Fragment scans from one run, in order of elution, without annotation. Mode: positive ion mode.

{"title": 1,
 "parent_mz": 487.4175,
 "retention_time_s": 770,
 "peak_list": [[485.391,59.6],[485.355,56.9],[485.294,39.5],[484.280,43.1],[376.166,39.5],[319.196,45.9],[318.208,41.3],[300.118,42.2],[291.264,41.3],[291.203,46.8],[286.114,42.2],[265.090,38.5],[249.167,42.2],[235.141,41.3],[226.953,86.2],[216.921,100.0],[195.096,40.4],[193.081,44.0],[181.082,45.0],[177.085,43.1],[163.099,91.7],[158.962,58.7]]}

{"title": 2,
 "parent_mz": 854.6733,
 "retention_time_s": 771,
 "peak_list": [[841.789,43.4],[752.445,48.5],[683.764,44.4],[676.389,42.4],[645.405,51.5],[523.605,43.4],[522.615,48.5],[511.876,42.4],[453.242,42.4],[447.902,48.5],[434.902,41.4],[430.912,79.8],[371.154,41.4],[362.925,100.0],[346.249,44.4],[311.191,51.5],[294.966,45.4],[255.116,42.4],[233.053,52.5],[228.954,41.4],[226.953,97.0],[158.963,42.4]]}

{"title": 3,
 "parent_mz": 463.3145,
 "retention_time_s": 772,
 "peak_list": [[461.397,63.0],[461.331,100.0],[461.322,56.0],[461.314,73.0],[461.266,99.0],[461.203,48.0],[460.346,62.0],[389.257,72.0],[350.207,51.0],[321.202,51.0],[287.149,49.0],[270.274,63.0],[251.088,59.0],[249.183,53.0],[249.149,51.0],[242.252,48.0],[226.944,57.0],[195.102,52.0],[172.125,53.0],[158.961,82.0],[132.992,59.0],[123.122,60.0]]}

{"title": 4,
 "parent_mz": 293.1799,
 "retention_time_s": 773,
 "peak_list": [[248.154,28.2],[233.150,34.4],[216.123,24.4],[180.989,34.4],[162.990,29.8],[160.136,100.0],[158.968,28.2],[149.132,22.1],[147.069,27.5],[141.071,24.4],[125.097,32.1],[123.042,31.3],[95.086,27.5]]}

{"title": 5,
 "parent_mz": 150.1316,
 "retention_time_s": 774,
 "peak_list": [[137.101,30.5],[136.107,75.4],[135.099,56.8],[134.132,9.3],[133.101,38.1],[133.075,50.8],[122.089,47.5],[121.072,33.9],[120.147,13.6],[120.082,38.1],[120.062,26.3],[118.049,26.3],[107.064,46.6],[106.063,100.0],[91.050,28.0],[79.908,30.5],[78.053,29.7]]}

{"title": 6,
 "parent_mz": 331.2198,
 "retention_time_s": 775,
 "peak_list": [[329.202,48.8],[283.186,45.0],[272.143,42.5],[269.314,57.5],[268.253,48.8],[263.131,50.0],[257.119,42.5],[241.183,53.8],[234.105,46.2],[233.177,47.5],[218.091,56.3],[193.156,56.3],[189.947,70.0],[189.873,40.0],[184.116,47.5],[180.112,51.2],[153.002,47.5],[151.862,43.7],[121.009,48.8],[113.058,66.2],[95.086,47.5],[91.057,100.0]]}

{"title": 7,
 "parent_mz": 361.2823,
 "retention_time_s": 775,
 "peak_list": [[359.385,36.3],[359.359,29.0],[359.219,31.4],[359.174,29.0],[319.151,32.3],[305.215,30.6],[303.195,27.4],[301.164,33.9],[301.136,30.6],[295.129,37.1],[294.180,34.7],[260.169,27.4],[247.095,26.6],[226.950,27.4],[219.849,28.2],[188.911,30.6],[181.992,30.6],[175.858,46.0],[158.966,100.0],[133.143,26.6],[119.085,29.8],[90.928,25.8]]}

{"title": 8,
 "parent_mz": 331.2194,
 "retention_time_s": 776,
 "peak_list": [[329.230,65.6],[329.192,100.0],[322.201,21.9],[322.097,67.2],[268.090,56.2],[265.103,54.7],[259.100,67.2],[246.116,31.2],[245.112,56.2],[236.147,67.2],[232.193,42.2],[195.981,32.8],[194.072,75.0],[187.878,29.7],[187.821,45.3],[184.116,31.2],[159.852,78.1],[157.081,43.8],[147.117,28.1],[145.024,73.4],[132.982,68.8],[111.082,79.7]]}

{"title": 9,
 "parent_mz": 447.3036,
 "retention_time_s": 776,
 "peak_list": [[445.356,100.0],[445.268,86.8],[445.213,61.4],[429.251,41.2],[405.249,50.0],[375.208,39.5],[371.283,39.5],[317.211,46.5],[317.162,39.5],[303.128,38.6],[289.250,49.1],[277.133,44.7],[259.113,43.0],[253.179,38.6],[253.154,43.9],[202.001,48.2],[193.117,38.6],[177.090,49.1],[149.052,38.6],[139.073,45.6],[120.991,43.9],[106.946,57.0]]}

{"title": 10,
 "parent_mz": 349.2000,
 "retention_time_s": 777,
 "peak_list": [[347.202,100.0],[347.145,41.6],[306.168,40.5],[303.070,47.2],[293.173,51.7],[293.135,54.0],[291.151,54.0],[291.118,48.3],[273.145,40.5],[261.165,68.6],[252.167,48.3],[235.138,60.7],[233.034,46.1],[185.122,40.5],[181.048,39.3],[167.071,52.8],[166.052,60.7],[163.069,43.8],[155.816,38.2],[133.026,54.0],[124.080,49.4],[108.079,42.7]]}

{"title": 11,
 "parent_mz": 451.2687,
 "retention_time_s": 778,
 "peak_list": [[449.265,100.0],[448.288,41.6],[389.339,29.2],[389.260,28.5],[387.288,27.7],[385.289,43.8],[385.175,43.1],[378.200,35.8],[371.169,30.7],[365.268,39.4],[349.076,29.9],[333.284,27.7],[305.222,29.2],[228.226,28.5],[223.095,29.2],[222.121,27.7],[221.114,29.9],[179.072,27.0],[175.070,43.8],[165.089,35.0],[158.960,28.5],[131.013,31.4]]}

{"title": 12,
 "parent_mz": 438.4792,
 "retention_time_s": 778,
 "peak_list": [[436.258,35.8],[405.234,44.7],[371.165,82.1],[329.249,33.3],[323.138,36.6],[278.019,34.2],[256.264,35.0],[249.064,33.3],[237.102,41.5],[228.226,39.8],[221.140,35.0],[214.215,41.5],[209.071,33.3],[207.099,40.6],[205.087,44.7],[186.187,100.0],[181.083,35.0],[180.981,34.2],[163.111,39.8],[137.116,41.5],[123.038,65.1],[111.115,32.5]]}

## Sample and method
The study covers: Acropora, Porites
MS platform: maXis
Sample: material: coral or algae tissue disc; extract: 70% methanol; method: maXis qTOF positive mode; setting: Flint island; transect sample: A
Title: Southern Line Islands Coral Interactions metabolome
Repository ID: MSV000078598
